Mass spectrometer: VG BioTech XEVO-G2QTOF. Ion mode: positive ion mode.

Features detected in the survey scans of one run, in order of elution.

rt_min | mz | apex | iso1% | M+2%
12.40 | 367.187 | 4.3e2 | - | -
12.41 | 335.204 | 3.1e2 | - | -
12.41 | 289.135 | 4.3e2 | - | -
12.41 | 363.152 | 2.8e2 | - | -
12.42 | 349.174 | 5.1e2 | - | -
12.42 | 236.963 | 6.5e2 | - | -
12.42 | 235.181 | 2.8e2 | - | -
12.42 | 349.178 | 6.5e2 | - | -
12.42 | 231.099 | 3.2e2 | - | -
12.43 | 234.963 | 6.2e2 | - | -
12.43 | 569.360 | 5.3e2 | 28 | -
12.43 | 254.153 | 3.9e2 | - | -
12.43 | 354.413 | 2.9e2 | - | -
12.43 | 245.116 | 7.4e2 | - | -
12.43 | 351.190 | 4.0e2 | - | -
12.43 | 560.095 | 4.4e2 | - | -
12.44 | 236.142 | 3.4e2 | - | -
12.44 | 399.189 | 3.2e2 | - | -
12.44 | 353.209 | 3.0e2 | - | -
12.44 | 381.169 | 3.0e2 | - | -
12.44 | 537.161 | 5.3e2 | 57 | -
12.45 | 569.365 | 4.4e2 | - | -
12.45 | 136.021 | 2.9e2 | - | -
12.45 | 254.153 | 4.3e2 | - | -
12.45 | 231.099 | 2.8e2 | - | -
12.46 | 225.168 | 4.7e2 | - | -
12.46 | 112.088 | 3.3e2 | - | -
12.46 | 537.170 | 3.2e2 | - | -
12.46 | 111.021 | 3.1e2 | - | -
12.48 | 153.136 | 5.7e2 | 21 | -
12.48 | 234.966 | 4.9e2 | - | -
12.49 | 558.097 | 7.3e2 | - | -
12.49 | 349.179 | 5.1e2 | - | -
12.49 | 111.019 | 3.2e2 | - | -
12.49 | 240.160 | 3.6e2 | - | -
12.49 | 538.160 | 2.8e2 | - | -
12.49 | 559.102 | 3.7e2 | - | -
12.49 | 335.199 | 5.6e2 | - | -
12.50 | 234.961 | 4.0e2 | - | -
12.50 | 170.095 | 2.9e2 | - | -
12.50 | 536.165 | 5.5e2 | - | -
12.51 | 254.154 | 4.5e2 | - | -
12.51 | 234.963 | 5.7e2 | - | -
12.51 | 525.220 | 3.2e2 | - | -
12.51 | 207.160 | 2.9e2 | - | -
12.52 | 365.159 | 2.9e2 | - | -
12.52 | 351.189 | 4.0e2 | - | -
12.52 | 236.141 | 3.5e2 | - | -
12.52 | 536.157 | 4.0e2 | - | -
12.52 | 236.958 | 3.6e2 | - | -
12.52 | 236.962 | 5.4e2 | - | -
12.52 | 158.117 | 4.0e2 | - | -
12.52 | 254.158 | 3.1e2 | - | -
12.53 | 559.098 | 4.6e2 | - | -
12.53 | 171.149 | 6.8e2 | - | -
12.53 | 189.961 | 2.8e2 | - | -
12.53 | 245.117 | 6.0e2 | - | -
12.53 | 354.404 | 3.3e2 | - | -
12.53 | 289.141 | 5.7e2 | - | -
12.53 | 240.158 | 3.7e2 | - | -
12.53 | 365.173 | 3.2e2 | - | -
12.54 | 234.964 | 5.9e2 | - | -
12.55 | 557.090 | 6.0e2 | - | -
12.55 | 225.171 | 4.0e2 | - | -
12.55 | 536.165 | 3.1e2 | - | -
12.55 | 124.088 | 4.8e2 | - | -
12.56 | 335.198 | 6.6e2 | - | -
12.56 | 104.109 | 4.8e2 | - | -
12.56 | 365.175 | 3.3e2 | - | -
12.56 | 158.117 | 3.2e2 | - | -
12.56 | 236.143 | 3.4e2 | - | -
12.56 | 207.159 | 3.1e2 | - | -
12.56 | 289.144 | 5.0e2 | 30 | -
12.56 | 557.100 | 6.5e2 | 41 | -
12.56 | 351.191 | 4.7e2 | - | -
12.56 | 354.409 | 3.2e2 | - | -
12.57 | 236.961 | 4.8e2 | - | -
12.58 | 557.089 | 3.6e2 | 49 | -
12.58 | 187.127 | 2.9e2 | - | -
12.58 | 200.164 | 3.2e2 | - | -
12.58 | 236.143 | 5.0e2 | - | -
12.58 | 399.199 | 3.5e2 | - | -
12.59 | 170.096 | 3.4e2 | - | -
12.59 | 367.185 | 4.7e2 | 20 | -
12.59 | 100.077 | 3.0e2 | - | -
12.59 | 182.186 | 3.0e2 | - | -
12.59 | 236.969 | 2.8e2 | - | -
12.59 | 226.180 | 4.6e2 | - | -
12.59 | 365.168 | 4.1e2 | - | -
12.59 | 235.178 | 2.8e2 | - | -
12.60 | 351.199 | 3.4e2 | - | -
12.60 | 225.169 | 7.2e2 | - | -
12.60 | 236.964 | 4.8e2 | - | -
12.61 | 254.153 | 5.8e2 | - | -
12.61 | 202.178 | 3.7e2 | - | -
12.61 | 171.150 | 4.6e2 | - | -
12.61 | 365.173 | 3.1e2 | - | -
12.62 | 335.195 | 4.3e2 | - | -
12.62 | 158.118 | 4.1e2 | - | -
12.62 | 289.148 | 3.1e2 | - | -
12.62 | 351.188 | 4.5e2 | - | -
12.63 | 289.140 | 5.7e2 | - | -
12.63 | 234.963 | 7.4e2 | - | -
12.63 | 363.153 | 3.1e2 | - | -
12.63 | 335.202 | 4.0e2 | - | -
12.63 | 367.183 | 3.1e2 | - | -
12.64 | 171.149 | 5.4e2 | - | -
12.64 | 365.175 | 3.0e2 | - | -
12.64 | 240.159 | 3.8e2 | - | -
12.64 | 236.145 | 3.9e2 | - | -
12.65 | 202.180 | 3.7e2 | - | -
12.65 | 351.189 | 2.8e2 | - | -
12.65 | 240.164 | 3.2e2 | - | -
12.66 | 236.965 | 5.1e2 | - | -
12.66 | 351.196 | 3.1e2 | - | -
12.66 | 245.117 | 7.4e2 | - | -
12.66 | 182.192 | 2.8e2 | - | -
12.67 | 236.142 | 4.0e2 | - | -
12.67 | 226.181 | 3.5e2 | - | -
12.67 | 365.175 | 4.2e2 | - | -
12.67 | 234.965 | 6.1e2 | - | -
12.67 | 254.156 | 3.6e2 | - | -
12.68 | 367.189 | 4.5e2 | - | -
12.68 | 158.117 | 5.9e2 | - | -
12.68 | 240.159 | 4.3e2 | - | -
12.69 | 349.186 | 3.2e2 | - | -
12.69 | 236.962 | 6.1e2 | - | -
12.69 | 245.113 | 6.0e2 | - | -
12.69 | 363.154 | 3.0e2 | - | -
12.70 | 289.150 | 3.1e2 | - | -
12.70 | 231.101 | 3.0e2 | - | -
12.70 | 335.194 | 4.5e2 | - | -
12.71 | 349.176 | 5.0e2 | - | -
12.71 | 351.197 | 4.1e2 | - | -
12.72 | 236.145 | 3.1e2 | - | -
12.73 | 234.964 | 4.2e2 | - | -
12.73 | 335.196 | 6.3e2 | - | -
12.73 | 525.221 | 2.9e2 | - | -
12.73 | 245.115 | 7.4e2 | - | -
12.73 | 171.149 | 5.5e2 | - | -
12.73 | 112.087 | 5.5e2 | - | -
12.73 | 202.179 | 3.2e2 | - | -
12.73 | 236.143 | 3.1e2 | - | -
12.74 | 335.202 | 4.1e2 | - | -
12.75 | 236.962 | 6.1e2 | - | -
12.75 | 234.963 | 5.9e2 | - | -
12.75 | 289.143 | 5.4e2 | - | -
12.75 | 367.188 | 4.0e2 | - | -
12.75 | 170.098 | 2.8e2 | - | -
12.76 | 349.181 | 4.2e2 | - | -
12.76 | 245.116 | 6.9e2 | 23 | -
12.76 | 363.155 | 3.1e2 | - | -
12.76 | 171.153 | 2.8e2 | - | -
12.77 | 367.186 | 5.3e2 | - | -
12.77 | 543.138 | 3.9e2 | - | -
12.77 | 365.161 | 6.2e2 | - | -
12.77 | 314.907 | 3.8e2 | - | -
12.77 | 415.190 | 2.9e2 | - | -
12.78 | 441.119 | 6.7e2 | - | -
12.78 | 382.927 | 5.9e2 | - | -
12.78 | 411.094 | 5.3e2 | - | -
12.78 | 351.070 | 3.6e2 | - | -
12.78 | 435.154 | 3.0e2 | - | -
12.78 | 275.992 | 7.1e2 | - | -
12.78 | 114.016 | 7.0e2 | - | -
12.78 | 132.530 | 6.4e2 | - | -
12.78 | 138.054 | 6.1e2 | - | -
12.78 | 321.127 | 5.8e2 | - | -
12.78 | 393.055 | 4.1e2 | - | -
12.78 | 221.993 | 4.0e2 | - | -
12.78 | 127.968 | 4.0e2 | - | -
12.78 | 98.962 | 3.9e2 | - | -
12.78 | 425.161 | 3.6e2 | - | -
12.78 | 184.016 | 3.0e2 | - | -
12.78 | 165.989 | 2.8e2 | - | -
12.78 | 176.011 | 7.1e2 | - | -
12.78 | 203.563 | 6.1e2 | 27 | -
12.78 | 118.086 | 5.1e2 | - | -
12.78 | 116.069 | 4.4e2 | - | -
12.78 | 121.066 | 4.1e2 | - | -
12.78 | 95.044 | 3.2e2 | - | -
12.78 | 304.891 | 4.7e2 | - | -
12.78 | 392.034 | 4.2e2 | - | -
12.78 | 85.029 | 4.1e2 | - | -
12.78 | 438.050 | 4.0e2 | - | -
12.78 | 97.027 | 3.5e2 | - | -
12.78 | 353.090 | 3.4e2 | - | -
12.78 | 758.465 | 3.0e2 | - | -
12.78 | 161.023 | 4.3e2 | - | -
12.79 | 160.025 | 7.3e2 | - | -
12.79 | 399.041 | 7.1e2 | - | -
12.79 | 136.062 | 5.8e2 | - | -
12.79 | 145.049 | 5.8e2 | - | -
12.79 | 176.970 | 4.9e2 | - | -
12.79 | 201.022 | 3.9e2 | - | -
12.79 | 152.018 | 3.2e2 | - | -
12.79 | 241.051 | 3.0e2 | - | -
12.79 | 343.921 | 6.7e2 | - | -
12.79 | 284.992 | 6.4e2 | - | -
12.79 | 203.566 | 4.7e2 | - | -
12.79 | 154.964 | 4.6e2 | - | -
12.79 | 279.003 | 3.6e2 | - | -
12.79 | 84.080 | 3.6e2 | - | -
12.79 | 315.925 | 3.4e2 | - | -
12.79 | 317.021 | 3.0e2 | - | -
12.79 | 183.962 | 5.9e2 | - | -
12.79 | 191.018 | 4.6e2 | - | -
12.79 | 225.990 | 4.2e2 | - | -
12.79 | 134.044 | 3.9e2 | - | -
12.79 | 278.014 | 3.8e2 | - | -
12.79 | 200.974 | 3.2e2 | - | -
12.79 | 384.922 | 3.1e2 | - | -
12.79 | 257.937 | 2.8e2 | - | -
12.79 | 110.008 | 5.3e2 | - | -
12.79 | 147.075 | 4.7e2 | - | -
12.79 | 304.898 | 4.0e2 | - | -
12.79 | 260.006 | 3.1e2 | - | -
12.79 | 151.019 | 6.7e2 | - | -
12.79 | 180.006 | 5.0e2 | - | -
12.79 | 144.993 | 3.8e2 | - | -
12.79 | 315.930 | 3.0e2 | - | -
12.80 | 125.969 | 5.3e2 | - | -
12.80 | 89.008 | 4.5e2 | - | -
12.80 | 332.919 | 4.3e2 | - | -
12.80 | 218.980 | 4.2e2 | - | -
12.80 | 94.545 | 3.8e2 | - | -
12.80 | 157.974 | 3.6e2 | - | -
12.80 | 226.012 | 3.8e2 | - | -
12.80 | 152.033 | 3.7e2 | - | -
12.80 | 98.964 | 3.6e2 | - | -
12.80 | 210.999 | 3.5e2 | - | -
12.80 | 161.026 | 3.1e2 | - | -
12.80 | 91.007 | 6.7e2 | - | -
12.80 | 144.988 | 5.1e2 | - | -
12.80 | 92.003 | 4.6e2 | - | -
12.80 | 286.909 | 3.3e2 | - | -
12.80 | 92.503 | 6.9e2 | - | -
12.80 | 98.960 | 5.4e2 | - | -
12.80 | 153.958 | 4.8e2 | - | -
12.80 | 295.883 | 4.0e2 | - | -
12.80 | 113.518 | 3.4e2 | - | -
12.80 | 157.971 | 3.0e2 | - | -
12.80 | 167.012 | 7.0e2 | - | -
12.80 | 99.969 | 6.7e2 | - | -
12.80 | 102.033 | 6.4e2 | - | -
12.80 | 180.002 | 4.4e2 | - | -
12.80 | 251.140 | 3.6e2 | - | -
12.80 | 100.510 | 3.4e2 | - | -
12.80 | 160.983 | 3.3e2 | - | -
12.80 | 101.965 | 2.8e2 | - | -
12.80 | 284.911 | 6.4e2 | - | -
12.80 | 200.020 | 2.8e2 | - | -
12.81 | 125.985 | 7.1e2 | - | -
12.81 | 117.959 | 6.5e2 | - | -
12.81 | 113.964 | 3.4e2 | - | -
12.81 | 81.519 | 2.9e2 | - | -
12.81 | 132.531 | 6.8e2 | - | -
12.81 | 203.968 | 5.1e2 | - | -
12.81 | 91.008 | 4.9e2 | - | -
12.81 | 313.906 | 4.1e2 | - | -
12.81 | 110.521 | 3.9e2 | - | -
12.81 | 92.006 | 3.8e2 | - | -
12.81 | 196.997 | 3.3e2 | - | -
12.81 | 169.976 | 6.6e2 | - | -
12.81 | 302.900 | 5.1e2 | - | -
12.82 | 224.989 | 4.3e2 | - | -
12.82 | 181.991 | 5.2e2 | - | -
12.83 | 256.916 | 6.4e2 | - | -
12.83 | 169.973 | 4.9e2 | - | -
12.83 | 284.905 | 3.8e2 | - | -
12.83 | 108.023 | 3.5e2 | - | -
12.83 | 180.006 | 3.0e2 | - | -
12.84 | 185.987 | 4.8e2 | - | -
12.84 | 186.957 | 3.8e2 | - | -
12.85 | 201.971 | 3.3e2 | - | -
12.85 | 187.985 | 2.8e2 | - | -
12.86 | 178.992 | 6.8e2 | - | -
12.86 | 125.964 | 3.2e2 | - | -
12.86 | 153.961 | 3.1e2 | - | -
12.86 | 109.521 | 4.3e2 | - | -
12.86 | 183.962 | 3.9e2 | - | -
12.87 | 154.988 | 5.8e2 | 17 | -
12.87 | 158.001 | 3.6e2 | - | -
12.87 | 154.965 | 5.0e2 | - | -
12.87 | 89.506 | 7.0e2 | - | -
12.87 | 140.951 | 5.6e2 | - | -
12.87 | 242.984 | 4.7e2 | 19 | -
12.88 | 108.960 | 3.4e2 | - | -
12.88 | 200.975 | 2.9e2 | - | -
12.88 | 151.982 | 2.8e2 | - | -
12.88 | 154.969 | 6.2e2 | 19 | -
12.89 | 186.982 | 5.2e2 | - | -
12.89 | 158.006 | 3.3e2 | - | -
12.89 | 154.961 | 3.0e2 | - | -
12.89 | 176.952 | 4.8e2 | - | -
12.89 | 174.957 | 7.3e2 | - | -
12.90 | 183.963 | 3.4e2 | - | -
12.90 | 154.964 | 3.8e2 | - | -
12.91 | 199.977 | 3.2e2 | - | -
12.91 | 160.984 | 3.6e2 | - | -
12.91 | 249.906 | 2.8e2 | - | -
12.92 | 249.915 | 4.6e2 | - | -
12.92 | 201.974 | 3.5e2 | - | -
12.92 | 243.884 | 2.9e2 | - | -
12.92 | 190.956 | 2.8e2 | - | -
12.92 | 258.888 | 5.0e2 | - | -
12.92 | 353.831 | 3.1e2 | - | -
12.92 | 354.840 | 5.8e2 | 27 | -
12.92 | 258.885 | 4.2e2 | - | -
12.92 | 113.961 | 4.0e2 | - | -
12.92 | 186.955 | 4.0e2 | - | -
12.92 | 199.984 | 3.7e2 | - | -
12.93 | 160.980 | 3.3e2 | - | -
12.93 | 341.812 | 3.3e2 | - | -
12.93 | 213.889 | 3.0e2 | - | -
12.93 | 159.982 | 2.9e2 | - | -
12.93 | 253.910 | 2.8e2 | - | -
12.94 | 283.916 | 2.8e2 | - | -
12.94 | 258.913 | 2.8e2 | - | -
12.94 | 90.506 | 5.7e2 | - | -
12.95 | 274.860 | 3.0e2 | - | -
12.95 | 213.885 | 2.9e2 | - | -
12.95 | 110.520 | 5.0e2 | - | -
12.95 | 156.991 | 3.8e2 | - | -
12.95 | 110.521 | 6.9e2 | - | -
12.95 | 158.004 | 4.4e2 | - | -
12.95 | 144.982 | 4.8e2 | - | -
12.96 | 112.518 | 4.1e2 | - | -
12.96 | 127.967 | 2.8e2 | - | -
12.96 | 111.523 | 3.7e2 | - | -
12.96 | 182.961 | 6.5e2 | - | -
12.97 | 242.982 | 3.7e2 | - | -
12.97 | 154.966 | 5.9e2 | - | -
12.97 | 115.965 | 2.8e2 | - | -
12.97 | 98.512 | 5.7e2 | - | -
12.98 | 111.983 | 3.6e2 | - | -
12.98 | 254.920 | 3.8e2 | - | -
12.98 | 109.022 | 3.6e2 | - | -
13.00 | 159.963 | 4.3e2 | - | -
13.00 | 140.995 | 2.8e2 | - | -
13.01 | 149.990 | 3.0e2 | - | -
13.01 | 156.968 | 2.8e2 | - | -
13.01 | 143.959 | 2.8e2 | - | -
13.02 | 242.985 | 4.2e2 | - | -
13.02 | 202.951 | 6.1e2 | - | -
13.02 | 242.982 | 2.9e2 | - | -
13.02 | 258.882 | 3.1e2 | - | -
13.03 | 137.987 | 4.6e2 | - | -
13.03 | 149.988 | 3.3e2 | - | -
13.03 | 159.967 | 2.9e2 | - | -
13.03 | 180.988 | 4.5e2 | - | -
13.04 | 181.976 | 2.9e2 | - | -
13.04 | 141.982 | 3.4e2 | - | -
13.04 | 199.986 | 4.0e2 | - | -
13.04 | 154.970 | 3.9e2 | - | -
13.04 | 97.969 | 3.2e2 | - | -
13.04 | 140.952 | 3.1e2 | - | -
13.05 | 139.965 | 3.4e2 | - | -
13.05 | 159.964 | 4.0e2 | - | -
13.05 | 186.981 | 4.7e2 | - | -
13.05 | 169.981 | 5.6e2 | - | -
13.06 | 159.969 | 3.9e2 | - | -
13.06 | 202.953 | 5.3e2 | - | -
13.06 | 165.983 | 3.4e2 | - | -
13.06 | 180.992 | 2.8e2 | - | -
13.07 | 111.983 | 3.6e2 | - | -
13.07 | 90.506 | 3.4e2 | - | -
13.07 | 154.967 | 5.8e2 | - | -
13.07 | 139.962 | 3.7e2 | - | -
13.07 | 202.949 | 7.1e2 | - | -
13.07 | 96.960 | 4.6e2 | - | -
13.07 | 183.988 | 4.1e2 | - | -
13.07 | 111.519 | 3.0e2 | - | -
13.08 | 156.966 | 4.8e2 | - | -
13.08 | 182.962 | 6.2e2 | - | -
13.08 | 282.909 | 2.9e2 | - | -
13.09 | 258.885 | 3.0e2 | - | -
13.09 | 199.988 | 5.8e2 | - | -
13.09 | 142.961 | 4.9e2 | - | -
13.10 | 159.969 | 3.2e2 | - | -
13.10 | 180.991 | 3.1e2 | - | -
13.10 | 178.989 | 3.3e2 | - | -
13.10 | 128.970 | 2.9e2 | - | -
13.10 | 159.961 | 3.6e2 | - | -
13.11 | 241.877 | 3.2e2 | - | -
13.11 | 158.000 | 2.9e2 | - | -
13.11 | 156.964 | 3.8e2 | - | -
13.12 | 241.883 | 3.8e2 | - | -
13.12 | 159.961 | 3.9e2 | - | -
13.12 | 178.990 | 3.1e2 | - | -
13.12 | 183.985 | 3.4e2 | - | -
13.13 | 159.966 | 5.6e2 | - | -
13.13 | 202.956 | 3.7e2 | - | -
13.14 | 184.980 | 5.3e2 | - | -
13.14 | 182.961 | 4.6e2 | - | -
13.14 | 126.972 | 4.5e2 | - | -
13.14 | 199.988 | 5.2e2 | - | -
13.14 | 241.879 | 2.9e2 | - | -
13.14 | 195.993 | 5.3e2 | - | -
13.15 | 111.984 | 3.3e2 | - | -
